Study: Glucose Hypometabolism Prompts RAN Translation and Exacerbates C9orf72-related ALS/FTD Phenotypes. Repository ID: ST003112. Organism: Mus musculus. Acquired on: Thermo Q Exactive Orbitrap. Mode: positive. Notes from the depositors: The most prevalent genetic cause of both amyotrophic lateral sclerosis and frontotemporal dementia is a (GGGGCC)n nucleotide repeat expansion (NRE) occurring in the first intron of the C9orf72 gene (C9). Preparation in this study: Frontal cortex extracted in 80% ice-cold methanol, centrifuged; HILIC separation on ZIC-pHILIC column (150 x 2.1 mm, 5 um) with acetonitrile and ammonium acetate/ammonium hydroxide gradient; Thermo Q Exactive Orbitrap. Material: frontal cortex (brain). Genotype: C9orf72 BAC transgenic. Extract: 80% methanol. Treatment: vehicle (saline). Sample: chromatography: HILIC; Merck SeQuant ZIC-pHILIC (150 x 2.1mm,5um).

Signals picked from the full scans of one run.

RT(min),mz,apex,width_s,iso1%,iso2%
6.87,224.127,5.6e4,23,-,-
6.87,115.123,4.2e4,70,-,-
6.87,240.158,4.1e4,10,-,-
6.89,119.083,2.4e5,8,-,-
6.89,321.200,1.1e5,9,-,-
6.89,137.038,7.2e4,8,-,-
6.89,125.107,5.3e4,8,-,-
6.89,139.122,3.4e4,76,-,-
6.89,397.032,1.6e4,21,-,-
6.92,313.050,2.4e5,21,15,-
6.92,102.091,1.8e5,29,-,-
6.92,118.080,1.6e5,11,-,-
6.92,118.093,1.2e5,12,-,-
6.92,230.139,6.1e4,75,-,-
6.94,235.164,2.1e5,10,-,-
6.94,140.068,1.7e5,12,-,-
6.94,354.077,7.7e4,18,-,-
6.94,217.117,6.6e4,11,-,-
6.94,152.056,4.1e4,8,-,-
6.94,122.060,3.7e4,82,-,-
6.96,79.029,1.6e5,171,-,-
6.96,137.050,1.4e5,12,-,-
6.96,154.072,4.9e4,16,-,-
6.96,226.143,4.0e4,6,-,-
6.96,603.112,3.8e4,6,-,-
6.96,201.159,3.8e4,10,-,-
6.96,209.091,3.6e4,5,-,-
6.96,367.054,3.2e4,6,-,-
6.96,136.096,2.9e4,10,-,-
6.98,373.060,8.6e4,14,-,-
6.98,191.048,5.9e4,14,-,-
6.98,160.061,4.3e4,12,-,-
6.98,175.107,4.2e4,7,-,-
6.98,610.181,3.9e4,10,-,-
6.98,392.103,3.9e4,18,-,-
7.00,270.084,2.1e5,12,-,-
7.00,255.144,1.6e5,16,-,-
7.00,408.081,1.1e5,18,12,-
7.00,218.138,1.0e5,14,-,-
7.00,449.057,5.6e4,19,-,-
